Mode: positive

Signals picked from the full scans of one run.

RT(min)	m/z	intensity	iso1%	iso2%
9.30	142.986	6.1e0	-	-
9.31	160.971	5.1e0	-	-
9.32	169.979	1.3e1	-	-
9.34	419.278	2.0e0	-	-
9.34	112.962	1.9e1	-	-
9.35	110.020	3.1e1	-	-
9.35	100.510	2.3e1	-	-
9.35	149.961	6.6e0	-	-
9.36	241.884	1.7e1	-	-
9.36	187.968	5.1e0	-	-
9.37	199.993	7.5e0	-	-
9.37	101.074	6.1e0	-	-
9.38	170.972	3.0e0	-	-
9.39	115.969	1.8e1	-	-
9.39	158.002	1.4e1	-	-
9.40	184.986	1.6e1	-	-
9.40	102.031	5.1e0	-	-
9.40	245.879	3.9e0	-	-
9.41	276.897	3.0e0	-	-
9.42	131.982	3.0e0	-	-
9.43	169.971	9.1e0	-	-
9.44	139.990	2.5e1	-	-
9.44	112.522	1.2e1	-	-
9.44	102.506	4.1e0	-	-
9.45	114.975	1.2e1	-	-
9.45	243.894	6.1e0	-	-
9.46	171.994	1.3e1	-	-
9.47	241.890	1.6e1	-	-
9.48	143.960	1.4e1	-	-
9.48	111.917	2.0e0	-	-
9.48	146.983	2.0e0	-	-
9.50	182.993	1.5e1	-	-
9.50	144.983	6.1e0	-	-
9.50	193.932	2.0e0	-	-
9.52	101.075	5.1e0	-	-
9.53	184.991	1.3e1	-	-
9.53	113.516	4.1e0	-	-
9.54	112.967	1.0e1	-	-
9.54	271.904	2.0e0	-	-
9.58	155.982	3.0e0	-	-
9.59	258.895	1.8e1	-	-
9.60	275.207	7.1e0	-	-
9.61	113.016	8.1e0	-	-
9.61	137.989	5.1e0	-	-
9.61	171.996	1.4e1	-	-
9.62	111.986	2.0e1	-	-
9.62	108.018	2.0e0	-	-
9.65	143.958	1.2e1	-	-
9.66	199.997	4.5e0	-	-
9.66	262.867	3.0e0	-	-
9.67	119.963	2.0e0	-	-
9.69	111.522	1.7e1	-	-
9.69	143.963	1.5e1	-	-
9.69	101.015	3.3e0	-	-
9.70	169.982	1.5e1	-	-
9.71	115.968	1.5e1	-	-
9.71	102.088	4.1e0	-	-
9.72	126.963	5.1e0	-	-
9.72	112.089	3.0e0	-	-
9.72	155.994	3.0e0	-	-
9.72	110.021	2.6e1	-	-
9.72	102.127	6.1e0	-	-
9.73	241.892	1.7e1	-	-
9.75	100.008	4.1e0	-	-
9.76	101.067	6.1e0	-	-
9.76	275.899	5.1e0	-	-
9.76	101.509	5.1e0	-	-
9.77	176.983	5.1e0	-	-
9.77	143.043	3.2e0	-	-
9.78	125.974	5.1e0	-	-
9.79	154.994	1.7e1	-	-
9.79	138.967	5.1e0	-	-
9.80	111.523	1.7e1	-	-
9.80	112.519	1.3e1	-	-
9.80	169.981	1.1e1	-	-
9.81	111.983	1.9e1	-	-
9.81	184.992	1.9e1	-	-
9.82	115.965	1.7e1	-	-
9.82	141.000	1.4e1	-	-
9.82	159.969	1.1e1	-	-
9.82	110.519	4.1e0	-	-
9.83	158.009	1.7e1	-	-
9.83	144.988	8.1e0	-	-
9.84	241.888	1.7e1	-	-
9.85	350.264	4.1e0	-	-
9.85	101.015	3.0e0	-	-
9.86	186.959	3.7e1	-	-
9.87	258.893	1.3e1	-	-
9.87	301.904	4.1e0	-	-
9.89	171.997	1.3e1	-	-
9.89	100.013	8.1e0	-	-
9.89	200.991	2.3e0	-	-
9.90	100.510	2.5e1	-	-
9.90	143.960	1.6e1	-	-
9.92	156.979	1.9e1	-	-
9.93	101.070	6.1e0	-	-
9.94	165.989	7.1e0	-	-
9.94	149.948	3.2e0	-	-
9.95	110.515	5.1e0	-	-
9.96	139.990	2.9e1	-	-
9.96	158.007	1.2e1	-	-
9.96	165.983	7.1e0	-	-
9.96	102.016	6.1e0	-	-
9.96	167.995	3.0e0	-	-
9.97	415.223	1.7e1	-	-
9.97	153.010	3.0e0	-	-
9.98	145.946	1.3e1	-	-
9.98	130.013	9.1e0	-	-
10.00	393.289	3.0e0	-	-
10.00	155.972	4.1e0	-	-
10.01	169.979	1.6e1	-	-
10.01	110.784	2.0e0	-	-
10.02	183.087	5.5e0	-	-
10.03	110.520	4.9e0	-	-
10.04	111.523	2.0e1	-	-
10.04	115.965	1.8e1	-	-
10.04	351.252	3.0e0	-	-
10.05	101.070	5.1e0	-	-
10.05	154.993	2.1e1	-	-
10.05	101.511	7.9e0	-	-
10.05	149.027	3.0e0	-	-
10.06	144.993	8.1e0	-	-
10.10	100.964	4.1e0	-	-
10.11	502.282	4.1e0	-	-
10.11	115.969	1.9e1	-	-
10.11	112.518	1.3e1	-	-
10.11	337.250	9.1e0	-	-
10.11	185.979	5.0e0	-	-
10.12	139.987	2.3e1	-	-
10.12	154.988	1.1e1	-	-
10.13	169.984	1.4e1	-	-
10.14	111.988	2.1e1	-	-
10.14	149.967	5.1e0	-	-
10.15	125.983	5.1e0	-	-
10.16	111.519	2.0e1	-	-
10.16	130.006	8.1e0	-	-
10.16	391.279	2.0e0	-	-
10.17	694.410	1.7e1	-	-
10.18	139.991	1.8e1	-	-
10.18	169.980	1.2e1	-	-
10.18	367.660	3.0e0	-	-
10.18	102.130	3.0e0	-	-
10.18	143.041	2.0e0	-	-
10.19	101.070	1.0e1	-	-
10.19	695.385	5.1e0	-	-
10.21	141.960	3.5e1	-	-
10.22	163.991	8.1e0	-	-
10.22	124.958	3.0e0	-	-
10.22	154.989	1.8e1	-	-
10.23	115.965	1.4e1	-	-
10.23	144.984	8.1e0	-	-
10.24	241.884	1.7e1	-	-
10.24	155.972	4.1e0	-	-
10.24	437.215	3.2e0	-	-
10.26	154.991	1.6e1	-	-
10.26	415.217	1.5e1	-	-
10.26	112.518	1.2e1	-	-
10.26	102.010	8.1e0	-	-
10.28	111.979	1.3e1	-	-
10.28	523.257	2.0e0	-	-
10.31	139.988	2.4e1	-	-
10.31	100.012	1.1e1	-	-
10.33	353.277	2.8e1	-	-
10.33	477.286	8.1e0	-	-
10.33	101.012	6.1e0	-	-
10.33	360.304	6.1e0	-	-
10.33	112.087	3.0e0	-	-
10.33	149.024	3.0e0	-	-
10.33	659.374	1.0e1	-	-
10.33	112.517	8.3e0	-	-
10.33	223.994	8.1e0	-	-
10.33	171.998	6.1e0	-	-
10.34	520.300	3.7e1	-	-
10.35	139.993	3.3e1	-	-
10.35	140.998	9.0e0	-	-
10.35	114.975	8.1e0	-	-
10.35	109.104	3.0e0	-	-
10.38	111.520	1.6e1	-	-
10.38	141.002	1.2e1	-	-
10.41	303.888	8.9e0	-	-
10.41	100.010	6.1e0	-	-
10.42	167.978	3.0e0	-	-
10.43	694.425	1.7e1	-	-
10.43	143.961	1.6e1	-	-
10.43	113.020	1.4e1	-	-
10.43	158.005	1.3e1	-	-
10.43	243.884	1.1e1	-	-
10.43	144.991	7.1e0	-	-
10.43	146.976	3.0e0	-	-
10.44	492.296	9.1e0	-	-
10.45	730.293	2.0e1	-	-
10.45	700.356	1.1e1	-	-
10.45	274.871	5.1e0	-	-
10.46	111.987	1.5e1	-	-
10.46	571.249	5.5e0	-	-
10.46	124.955	5.1e0	-	-
10.47	147.963	8.1e0	-	-
10.47	452.267	4.1e0	-	-
10.47	204.967	3.0e0	-	-
10.47	285.114	3.0e0	-	-
10.48	335.265	2.6e1	-	-
10.48	111.516	1.4e1	-	-
10.49	100.008	6.1e0	-	-
10.49	130.007	5.1e0	-	-
10.49	236.937	4.1e0	-	-
10.49	286.624	4.3e0	-	-
10.49	102.010	4.1e0	-	-
10.50	124.961	7.1e0	-	-
10.51	699.352	1.7e1	-	-
10.51	695.398	1.1e1	-	-
10.52	182.978	1.3e1	-	-
10.52	695.418	1.1e1	-	-
10.52	102.129	5.1e0	-	-
10.52	114.075	4.1e0	-	-
10.53	617.273	4.1e0	-	-
10.54	149.944	5.1e0	-	-
10.54	143.040	3.0e0	-	-
10.54	100.012	1.2e1	-	-
10.56	112.517	1.6e1	-	-
10.57	101.508	9.1e0	-	-
10.57	452.246	8.1e0	-	-
10.58	275.199	6.1e0	-	-
10.58	111.826	5.1e0	-	-
10.59	149.023	3.3e0	-	-
10.60	102.015	5.1e0	-	-
10.61	492.283	1.6e1	-	-
10.61	452.256	1.1e1	-	-
10.61	730.280	1.1e1	-	-
10.61	236.944	5.1e0	-	-
10.61	199.178	2.0e0	-	-
10.62	110.520	5.1e0	-	-
10.63	139.989	2.3e1	-	-
10.63	694.423	1.0e1	-	-
10.64	182.986	1.5e1	-	-
10.64	102.015	5.1e0	-	-
10.64	256.895	4.1e0	-	-
10.65	115.967	1.7e1	-	-
10.65	101.008	6.1e0	-	-
10.66	110.020	3.6e1	-	-
10.66	100.014	8.8e0	-	-
10.66	129.956	3.0e0	-	-
10.67	143.966	1.7e1	-	-
10.67	124.971	3.0e0	-	-
10.68	521.281	5.6e0	-	-
10.69	156.983	1.3e1	-	-
10.71	110.018	2.9e1	-	-
10.71	145.948	2.1e1	-	-
10.71	111.983	1.6e1	-	-
10.71	109.023	4.1e0	-	-
10.71	117.964	7.1e0	-	-
10.73	113.017	1.2e1	-	-
10.73	130.012	8.4e0	-	-
10.74	476.274	3.7e1	-	-
10.74	112.960	1.4e1	-	-
10.74	165.988	1.2e1	-	-
10.75	112.118	5.1e0	-	-
10.76	115.965	2.3e1	-	-
10.77	111.971	6.4e0	-	-
10.77	110.522	6.1e0	-	-
10.78	140.959	7.1e0	-	-
10.80	101.072	6.1e0	-	-
10.81	476.287	2.9e1	-	-
10.81	111.522	2.7e1	-	-
10.81	241.885	1.6e1	-	-
10.81	101.509	6.4e0	-	-
10.81	102.012	4.1e0	-	-
10.81	114.019	4.1e0	-	-
10.82	102.128	6.1e0	-	-
10.82	157.042	3.0e0	-	-
10.83	115.967	2.8e1	-	-
10.83	469.340	2.0e0	-	-
10.83	129.039	2.0e0	-	-
10.84	130.007	9.1e0	-	-
10.84	303.887	7.1e0	-	-
10.85	208.952	4.1e0	-	-
10.86	519.339	3.0e1	-	-
10.86	111.985	1.4e1	-	-
10.86	348.132	7.1e0	-	-
10.86	182.188	3.0e0	-	-
10.87	184.991	2.0e1	-	-
10.87	109.523	3.0e0	-	-
10.87	519.328	2.5e1	-	-
10.88	178.997	3.0e0	-	-
10.89	113.017	1.7e1	-	-
10.89	112.517	1.4e1	-	-
10.89	156.998	8.1e0	-	-
10.90	278.220	2.1e1	-	-
10.91	128.953	3.4e1	-	-
10.91	171.996	6.1e0	-	-
10.92	139.991	3.1e1	-	-
10.92	258.888	9.4e0	-	-
10.93	137.969	4.1e0	-	-
10.93	117.966	1.2e1	-	-
10.93	112.969	9.1e0	-	-
10.93	333.089	3.0e0	-	-
10.93	116.976	2.0e0	-	-
10.94	102.037	4.1e0	-	-
10.95	158.011	1.5e1	-	-
10.96	130.007	1.0e1	-	-
10.96	169.989	9.8e0	-	-
10.96	187.970	6.1e0	-	-
10.96	168.001	4.1e0	-	-
10.97	143.962	2.0e1	-	-
10.97	126.959	4.3e0	-	-
10.98	487.240	2.2e1	-	-
10.98	239.889	2.0e0	-	-
10.98	110.978	3.0e0	-	-
10.99	100.966	4.1e0	-	-
11.00	527.243	1.1e1	-	-
11.00	100.013	7.1e0	-	-
11.00	142.993	5.1e0	-	-
11.00	110.523	4.1e0	-	-
11.00	127.971	3.0e0	-	-
11.02	487.258	2.2e1	-	-
11.02	109.021	5.1e0	-	-
11.02	160.986	2.0e0	-	-
11.04	111.521	2.3e1	-	-
11.04	128.953	3.4e1	-	-
11.04	111.984	1.5e1	-	-
11.04	101.011	8.1e0	-	-
11.04	169.972	8.1e0	-	-
11.04	259.205	8.1e0	-	-
11.04	140.952	5.1e0	-	-
11.05	143.968	2.1e1	-	-
11.05	149.024	3.0e0	-	-
11.06	334.248	2.1e1	-	-
11.06	178.987	4.1e0	-	-
11.07	139.992	3.1e1	-	-
11.07	172.001	7.3e0	-	-
11.08	158.003	1.3e1	-	-
11.09	101.510	6.1e0	-	-
11.09	259.898	3.0e0	-	-
11.09	636.226	6.1e0	-	-
11.09	561.161	6.1e0	-	-
11.10	100.965	2.0e0	-	-
11.11	130.007	8.1e0	-	-
11.11	146.984	6.1e0	-	-
11.12	112.517	1.6e1	-	-
11.12	597.324	3.0e0	-	-
11.13	184.989	2.3e1	-	-
11.14	101.074	1.1e1	-	-
11.14	581.277	9.1e0	-	-
11.14	412.217	6.4e0	-	-
11.15	130.969	3.1e1	-	-
11.15	241.884	1.1e1	-	-
11.15	145.961	1.0e1	-	-
11.15	112.233	2.0e0	-	-
11.16	632.207	2.1e1	-	-
11.16	109.514	3.0e0	-	-
11.17	334.244	1.9e1	-	-
11.19	115.965	2.0e1	-	-
11.19	144.986	9.1e0	-	-
11.20	181.981	2.0e0	-	-
11.20	111.524	2.6e1	-	-
11.20	156.986	1.5e1	-	-
11.20	286.118	2.0e0	-	-
11.21	113.016	1.9e1	-	-
11.21	261.232	7.1e0	-	-
11.21	637.194	6.1e0	-	-
11.22	353.272	2.1e1	-	-
11.22	112.519	1.7e1	-	-
11.22	102.010	7.1e0	-	-
11.22	129.958	5.1e0	-	-
11.23	100.013	1.3e1	-	-
11.23	580.291	1.2e1	-	-
11.24	128.954	2.7e1	-	-
11.24	140.996	2.0e1	-	-
11.24	635.201	1.0e1	-	-
11.24	159.968	9.1e0	-	-
11.25	102.507	4.1e0	-	-
11.26	523.296	1.8e1	-	-
11.26	484.402	2.0e0	-	-
11.26	558.178	1.2e1	-	-
11.27	527.248	1.9e1	-	-
11.27	102.131	8.1e0	-	-
11.27	116.968	2.0e0	-	-
11.28	115.969	2.8e1	-	-
11.28	117.965	1.0e1	-	-
11.29	144.981	1.1e1	-	-
11.29	145.929	6.1e0	-	-
11.29	126.980	2.0e0	-	-
11.31	337.284	1.3e1	-	-
11.31	112.963	8.1e0	-	-
11.31	229.045	8.1e0	-	-
11.31	111.521	2.7e1	-	-
11.31	561.177	1.0e1	-	-
11.31	169.980	1.0e1	-	-
11.31	259.211	7.1e0	-	-
11.31	241.191	3.0e0	-	-
11.32	223.986	6.1e0	-	-
11.33	334.251	1.9e1	-	-
11.33	111.985	1.1e1	-	-
11.34	113.020	1.3e1	-	-
11.34	171.992	8.0e0	-	-
11.35	480.321	1.6e1	-	-
11.35	528.233	5.1e0	-	-
11.36	145.936	7.4e0	-	-
11.36	500.298	6.1e0	-	-
11.36	275.201	4.1e0	-	-
11.36	313.258	3.0e0	-	-
